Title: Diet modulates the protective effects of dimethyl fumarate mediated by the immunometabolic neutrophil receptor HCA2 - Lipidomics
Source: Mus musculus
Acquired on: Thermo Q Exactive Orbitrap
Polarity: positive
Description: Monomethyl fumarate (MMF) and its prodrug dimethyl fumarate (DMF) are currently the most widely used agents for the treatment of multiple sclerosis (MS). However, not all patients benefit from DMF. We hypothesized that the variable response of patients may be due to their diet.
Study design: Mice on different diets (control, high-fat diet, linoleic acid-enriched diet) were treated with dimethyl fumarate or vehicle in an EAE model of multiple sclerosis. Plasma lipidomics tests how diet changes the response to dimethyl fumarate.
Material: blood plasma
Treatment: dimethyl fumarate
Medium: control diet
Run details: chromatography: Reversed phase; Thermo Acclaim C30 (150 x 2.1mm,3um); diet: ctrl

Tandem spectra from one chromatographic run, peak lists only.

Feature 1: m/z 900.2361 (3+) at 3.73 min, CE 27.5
311.2951 100 / 2700.3582 35 / 1759.7885 34 /
1355.4808 32 / 596.3771 27 / 309.2795 23 /
252.1002 18 / 201.9106 17

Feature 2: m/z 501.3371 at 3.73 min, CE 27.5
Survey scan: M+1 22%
501.3412 100 / 91.9529 9 / 214.8624 3 /
273.3293 3 / 56.0823 3 / 58.9547 3

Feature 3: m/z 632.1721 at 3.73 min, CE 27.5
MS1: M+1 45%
632.1721 100 / 91.9541 63 / 604.1633 28 /
146.8137 25 / 275.1651 25 / 509.8527 24 /
89.0602 23 / 128.1136 21 / 119.9637 20 /
131.1138 18

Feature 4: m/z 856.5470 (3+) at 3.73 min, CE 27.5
311.2956 100 / 2228.7827 41 / 2170.3452 41 /
515.7711 31 / 309.2804 31 / 763.1194 31 /
369.3308 30 / 184.0734 28 / 397.4887 28 /
177.1133 24 / 256.8747 23 / 274.8473 23 /
209.1545 21 / 227.5053 21

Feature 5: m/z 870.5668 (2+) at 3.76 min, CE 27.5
309.2796 100 / 133.0863 39 / 310.2833 22 /
177.1127 15 / 311.2951 13 / 287.1497 5 /
283.1750 5 / 239.1500 4 / 1260.5283 4 /
1031.0298 4 / 312.2989 4 / 415.2642 4 /
307.2635 3 / 131.0705 3 / 538.2476 3 /
155.0708 3 / 137.0592 3

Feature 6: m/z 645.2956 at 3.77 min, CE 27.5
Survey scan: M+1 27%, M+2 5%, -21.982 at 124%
465.2363 100 / 286.9909 54 / 91.9533 6 /
645.2941 6 / 465.3021 6 / 89.0598 4 /
133.0858 4 / 185.7974 3

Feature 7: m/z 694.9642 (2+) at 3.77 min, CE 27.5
309.2797 100 / 133.0865 46 / 310.2818 21 /
117.0912 13 / 177.1124 12 / 935.4933 11 /
121.1017 10 / 728.1880 10 / 135.4669 9 /
108.5081 8 / 119.0802 8 / 176.9133 7

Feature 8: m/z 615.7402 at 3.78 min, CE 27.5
557.1652 100 / 91.9494 10 / 61.9068 6 /
523.7166 4 / 485.5002 4 / 475.2855 4 /
360.3688 4 / 182.9008 3 / 302.3460 3 /
62.9275 3 / 53.9182 3 / 76.9851 3

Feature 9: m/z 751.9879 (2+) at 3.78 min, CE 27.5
309.2793 100 / 133.0861 34 / 177.1126 14 /
131.0700 6 / 202.4992 6 / 488.4694 6 /
345.0195 5 / 512.7756 5 / 241.1599 5 /
193.9391 5

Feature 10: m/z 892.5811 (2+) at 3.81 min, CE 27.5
309.2794 100 / 184.0739 96 / 133.0865 63 /
1736.6802 16 / 177.1119 16 / 185.0766 14 /
1112.7053 14 / 1534.8217 13 / 525.3785 12 /
675.1202 12 / 863.7130 12 / 404.1228 11 /
461.7702 11 / 213.7134 9 / 165.0798 8 /
132.3528 7

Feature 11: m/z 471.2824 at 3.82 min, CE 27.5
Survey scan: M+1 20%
91.9495 100 / 471.2885 70 / 57.0410 34 /
411.1734 33

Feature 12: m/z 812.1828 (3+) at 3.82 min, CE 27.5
311.2948 100 / 1487.7722 76 / 870.1359 72 /
721.7550 63 / 1084.2598 57 / 635.5977 56 /
249.5016 50 / 184.0735 49 / 177.1126 46 /
220.0928 44 / 173.2787 35

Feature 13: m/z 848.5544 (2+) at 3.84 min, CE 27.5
309.2793 100 / 133.0863 65 / 177.1129 15 /
757.1345 11 / 242.1000 11 / 601.8306 11 /
627.3912 10 / 230.4169 9 / 322.6913 9 /
242.5583 8 / 189.0983 8 / 186.4694 7

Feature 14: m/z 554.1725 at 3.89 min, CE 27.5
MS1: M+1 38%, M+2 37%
104.1072 100 / 184.0739 97 / 91.9502 52 /
499.7016 45 / 272.2621 40 / 499.4872 38 /
61.8861 34

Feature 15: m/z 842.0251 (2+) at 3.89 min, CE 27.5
311.2955 100 / 309.2789 56 / 133.0860 45 /
546.3529 42 / 944.5676 36 / 177.1124 32 /
442.4706 30 / 378.6082 30 / 290.5984 29 /
417.6730 26 / 128.9727 19 / 139.2309 18

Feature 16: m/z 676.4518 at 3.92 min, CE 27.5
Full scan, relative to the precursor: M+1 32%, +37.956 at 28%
616.1790 100 / 184.0739 85 / 557.1617 12 /
527.2085 4 / 86.0966 4 / 91.9496 4

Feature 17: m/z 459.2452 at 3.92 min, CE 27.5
91.9499 100 / 146.9831 58 / 156.9462 57

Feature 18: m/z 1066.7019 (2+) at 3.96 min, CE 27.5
543.3482 100 / 982.5822 52 / 1135.9696 40 /
1168.1219 37 / 1941.5466 36 / 680.6876 34 /
538.3986 34 / 760.4949 33 / 941.4343 32 /
927.6091 30 / 443.8161 29 / 409.2060 28 /
346.3767 26 / 362.8090 25 / 240.0340 25 /
184.6568 23 / 211.5041 22

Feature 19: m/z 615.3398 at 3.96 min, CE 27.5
91.9518 100 / 104.1071 92 / 488.2848 78 /
356.8660 42 / 178.8379 38 / 351.7846 38 /
88.1110 32

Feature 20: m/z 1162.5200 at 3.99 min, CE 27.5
91.9539 100 / 91.9476 56 / 104.1072 46 /
1033.4604 30 / 817.4133 29 / 1019.2656 28 /
1158.2942 28 / 621.1783 26 / 631.1967 26 /
112.8985 24 / 314.3403 23 / 297.2448 22

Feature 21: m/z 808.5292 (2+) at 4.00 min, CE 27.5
184.0736 100 / 1206.0586 72 / 1233.6039 71 /
627.5093 66 / 347.5629 52 / 341.4299 51 /
217.5626 49 / 380.0352 49 / 458.3582 49 /
133.0859 46 / 180.5471 39 / 190.4662 39 /
185.0639 39 / 182.7430 36

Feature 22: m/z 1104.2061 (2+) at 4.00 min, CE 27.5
546.3542 100 / 487.2809 92 / 547.3574 25 /
488.2838 19 / 1069.7279 5 / 341.3040 4 /
538.3912 4

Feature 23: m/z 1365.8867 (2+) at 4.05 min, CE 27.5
546.3552 100 / 487.2812 71 / 547.3575 17 /
1069.7229 13 / 488.2839 10 / 1070.7274 6

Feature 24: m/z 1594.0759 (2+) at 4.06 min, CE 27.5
546.3549 100 / 487.2810 66 / 547.3580 36 /
488.2843 18 / 1070.7230 9 / 1069.7200 9 /
538.3893 4

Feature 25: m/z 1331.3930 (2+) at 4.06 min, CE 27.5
546.3548 100 / 487.2810 82 / 547.3577 17 /
488.2842 13 / 1069.7209 8 / 1070.7229 4 /
538.3881 4

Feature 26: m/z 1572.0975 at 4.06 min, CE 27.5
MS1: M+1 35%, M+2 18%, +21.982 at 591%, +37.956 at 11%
524.3732 100 / 184.0739 77 / 525.3763 45 /
546.3544 26 / 487.2801 24 / 506.3623 20 /
507.3674 6 / 547.3563 5 / 1226.7799 3

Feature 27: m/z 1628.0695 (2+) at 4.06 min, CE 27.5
546.3545 100 / 487.2811 48 / 547.3585 26 /
1069.7170 19 / 488.2826 12 / 1070.7273 9 /
538.3948 3

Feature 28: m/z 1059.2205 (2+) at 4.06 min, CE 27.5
184.0738 100 / 524.3724 57 / 546.3527 51 /
487.2859 49 / 943.9839 42 / 1982.4510 41 /
434.8100 40 / 1123.0012 37 / 202.8025 23 /
147.0512 22 / 164.3184 22 / 189.5646 21

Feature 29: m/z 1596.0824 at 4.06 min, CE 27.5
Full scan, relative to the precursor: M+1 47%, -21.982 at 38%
487.2806 100 / 546.3545 76 / 488.2840 74 /
547.3583 68 / 489.2857 34 / 548.3625 31 /
146.9819 8 / 616.3320 5 / 327.4341 4 /
162.1226 4 / 237.0217 4 / 263.0175 4 /
181.2832 3

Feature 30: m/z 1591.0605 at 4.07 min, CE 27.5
487.2833 100 / 546.3602 77 / 1241.9449 59 /
691.6115 50 / 634.9761 48 / 369.5478 45 /
268.5986 39 / 211.7200 37 / 230.7046 35 /
145.9944 29 / 171.4051 28 / 157.2126 27 /
140.3426 25

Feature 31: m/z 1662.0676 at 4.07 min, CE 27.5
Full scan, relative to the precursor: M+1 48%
546.3553 100 / 487.2805 87 / 547.3575 33 /
488.2839 26 / 789.3110 6 / 1202.0094 6 /
478.5838 6 / 370.0384 6 / 508.2844 5 /
534.7546 5 / 471.1079 5 / 519.3329 5 /
399.8500 5 / 594.4067 5 / 448.2152 5 /
328.8338 4 / 421.6618 4 / 247.8002 4 /
218.5008 4 / 200.8812 3 / 172.0047 3

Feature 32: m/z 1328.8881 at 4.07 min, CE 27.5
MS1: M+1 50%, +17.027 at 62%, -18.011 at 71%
104.1074 100 / 1018.3782 5 / 91.9536 5 /
105.1111 4 / 833.7661 4 / 546.3542 4 /
155.9675 3 / 184.0745 3 / 290.8602 3

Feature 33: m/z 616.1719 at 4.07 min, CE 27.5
616.1786 100 / 557.1657 33 / 91.9504 14 /
505.5147 5 / 223.7948 5 / 133.0857 5 /
52.0379 4

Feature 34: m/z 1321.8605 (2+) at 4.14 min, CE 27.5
546.3556 100 / 487.2803 99 / 547.3631 18 /
2534.4077 13 / 488.2861 11 / 1736.1266 11 /
420.5771 7 / 278.6978 7 / 193.5171 7 /
190.7265 6

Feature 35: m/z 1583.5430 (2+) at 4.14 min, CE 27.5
546.3550 100 / 487.2825 74 / 2050.1724 34 /
1859.3973 29 / 1577.6241 23 / 497.4795 22 /
619.3605 21 / 393.9932 21 / 427.2658 18 /
252.8089 15 / 233.6674 14

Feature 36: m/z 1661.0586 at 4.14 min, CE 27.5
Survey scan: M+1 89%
487.2815 100 / 546.3550 70 / 1013.9219 25 /
311.7684 21 / 538.6508 20 / 236.7180 20 /
196.8023 15 / 127.8140 12

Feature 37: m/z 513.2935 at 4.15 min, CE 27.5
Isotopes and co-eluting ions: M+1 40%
91.9486 100 / 513.2941 69 / 91.9549 63 /
146.9823 58 / 367.3210 34 / 166.9114 28 /
295.3105 26 / 76.8756 24 / 287.9606 24 /
73.0628 21

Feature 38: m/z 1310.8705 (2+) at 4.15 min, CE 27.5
546.3572 100 / 487.2835 53 / 1100.8986 32 /
1195.3916 29 / 235.2551 27 / 420.4886 25 /
911.1395 25 / 619.8878 24 / 436.4010 21 /
237.7811 20 / 194.1801 20 / 216.3881 19 /
192.3286 18

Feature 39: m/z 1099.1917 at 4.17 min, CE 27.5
104.1072 100 / 91.9539 71 / 487.2772 52 /
753.1482 41 / 256.8547 35 / 96.0017 35

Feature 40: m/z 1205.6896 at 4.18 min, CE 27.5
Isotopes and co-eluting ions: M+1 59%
104.1074 100 / 487.2819 51 / 546.3541 48 /
1158.0526 19 / 91.9543 17 / 91.9492 16 /
137.0485 15 / 182.1983 14 / 216.1664 14 /
134.1111 14 / 245.9644 13 / 588.5400 13

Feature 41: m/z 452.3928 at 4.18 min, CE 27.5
91.9514 100 / 129.0103 70 / 389.3019 66 /
275.9670 63 / 55.9950 63 / 69.0462 62 /
71.0195 57

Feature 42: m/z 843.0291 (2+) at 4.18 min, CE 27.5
311.2949 100 / 133.0860 37 / 539.0690 32 /
1068.6493 30 / 423.9670 26 / 663.5251 26 /
347.8455 25 / 359.7069 24 / 155.1006 17 /
119.7048 14 / 122.3252 13 / 124.6762 13

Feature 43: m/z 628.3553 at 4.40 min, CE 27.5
104.1074 100 / 501.2984 77 / 91.9530 32 /
184.0740 26 / 146.9822 22 / 560.3705 19 /
81.9732 13 / 368.1626 12 / 205.9829 11

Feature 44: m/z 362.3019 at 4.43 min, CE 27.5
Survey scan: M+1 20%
362.3040 100 / 91.9534 3 / 107.9370 3 /
68.8815 2 / 110.9210 2 / 87.9100 2

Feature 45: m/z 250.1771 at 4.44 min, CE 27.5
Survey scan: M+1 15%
250.1785 100 / 91.9529 2 / 218.0432 1 /
235.5141 1 / 94.2225 1 / 113.2738 1 /
67.6233 1 / 58.1900 1 / 83.2605 1 /
72.6558 1

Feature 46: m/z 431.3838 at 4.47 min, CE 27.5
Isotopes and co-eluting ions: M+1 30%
91.9523 100 / 92.5885 50 / 63.3566 45 /
72.4032 38 / 50.3262 31

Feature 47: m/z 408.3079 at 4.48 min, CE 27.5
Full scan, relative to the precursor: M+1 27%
81.0189 100 / 250.1775 72 / 91.9509 55 /
283.3240 32 / 94.0263 31 / 382.2823 29 /
404.9286 28 / 395.4185 27 / 255.2862 27 /
265.0318 25 / 159.1896 25

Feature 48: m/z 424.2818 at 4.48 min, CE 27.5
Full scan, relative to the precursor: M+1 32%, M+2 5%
58.0656 100 / 91.9532 87 / 91.9480 45 /
170.0190 23 / 57.0561 21

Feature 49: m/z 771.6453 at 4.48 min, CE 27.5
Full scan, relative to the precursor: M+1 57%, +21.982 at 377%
91.9493 100 / 571.9814 57 / 579.8024 55 /
128.1371 50 / 89.0603 48 / 449.2781 44 /
109.9138 42 / 184.7804 42 / 110.8948 41 /
73.0223 36

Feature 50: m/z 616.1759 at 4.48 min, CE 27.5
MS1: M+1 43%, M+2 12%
616.1777 100 / 91.9495 52 / 557.1656 32 /
91.9548 25 / 521.1431 20 / 283.0767 19 /
56.9083 18 / 116.1177 18

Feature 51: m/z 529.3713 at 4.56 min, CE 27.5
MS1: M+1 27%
529.3719 100 / 184.0744 33 / 91.9518 12 /
104.1073 10 / 430.3062 6 / 150.9762 5 /
128.8707 5 / 208.0326 5

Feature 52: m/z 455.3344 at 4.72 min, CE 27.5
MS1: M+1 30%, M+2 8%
455.3355 100 / 91.9499 9 / 352.3559 3 /
257.8474 3 / 322.1161 3 / 63.9231 2 /
96.9087 2 / 61.9883 2 / 52.0383 2

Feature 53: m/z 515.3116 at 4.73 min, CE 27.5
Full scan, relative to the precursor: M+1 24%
146.9823 100 / 91.9500 61 / 515.3122 59 /
509.2335 34 / 369.3344 33 / 330.1940 28 /
195.8515 27 / 116.0923 27 / 66.0015 24 /
198.1070 23 / 57.0173 21

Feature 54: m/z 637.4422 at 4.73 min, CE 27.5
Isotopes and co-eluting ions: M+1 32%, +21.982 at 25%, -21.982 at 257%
359.2176 100 / 91.9518 17 / 74.9270 8 /
87.9926 8 / 54.8938 8

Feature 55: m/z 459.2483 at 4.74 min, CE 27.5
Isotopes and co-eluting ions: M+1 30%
91.9514 100 / 459.2519 90 / 313.2749 66 /
146.9831 58 / 229.9425 42 / 301.2124 41 /
315.3196 41 / 260.1362 39 / 407.0852 39 /
60.9136 35

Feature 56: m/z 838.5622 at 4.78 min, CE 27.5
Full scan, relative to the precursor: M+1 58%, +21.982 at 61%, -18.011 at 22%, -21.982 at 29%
184.0738 100 / 91.9513 18 / 89.0601 15 /
133.0862 7 / 779.0826 5 / 495.6596 5 /
505.7493 5 / 221.2500 4 / 83.0959 4 /
100.9021 3 / 99.0378 3 / 119.0123 3

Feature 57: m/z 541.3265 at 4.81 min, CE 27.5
541.3258 100 / 91.9504 95 / 430.4780 40 /
291.7523 37 / 173.0063 33

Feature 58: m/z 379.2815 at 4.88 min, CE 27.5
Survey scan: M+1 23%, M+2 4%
379.2825 100 / 91.9487 24 / 91.9535 22 /
132.1017 17 / 88.9717 17

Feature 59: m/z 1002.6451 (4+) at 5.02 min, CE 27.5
309.2794 100 / 2254.0828 20 / 310.2838 17 /
723.6971 17 / 503.6093 16 / 307.2625 15 /
637.3481 15 / 504.6759 14 / 423.8759 12 /
288.6801 10

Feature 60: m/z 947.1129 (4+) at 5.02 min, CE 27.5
309.2799 100 / 1053.7487 25 / 578.5381 21 /
794.7898 20 / 1116.5283 20 / 557.5441 20 /
310.2827 19 / 307.2635 19 / 582.8560 18 /
457.4183 16

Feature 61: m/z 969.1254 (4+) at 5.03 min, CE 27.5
309.2803 100 / 1664.9697 18 / 982.4762 18 /
1065.9675 15 / 1195.1581 14 / 307.2674 11

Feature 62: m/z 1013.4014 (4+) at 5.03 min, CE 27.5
309.2802 100 / 3182.4282 34 / 2733.0273 29 /
1597.1621 28 / 621.3538 24 / 843.1602 23 /
923.3347 23 / 310.2820 23 / 508.6477 23 /
580.2860 22

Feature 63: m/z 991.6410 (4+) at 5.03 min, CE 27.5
309.2796 100 / 307.2660 21 / 310.2829 20 /
710.5462 19 / 1598.2241 18 / 508.4539 17 /
528.9171 16 / 821.8145 15 / 366.6997 11 /
283.1771 11
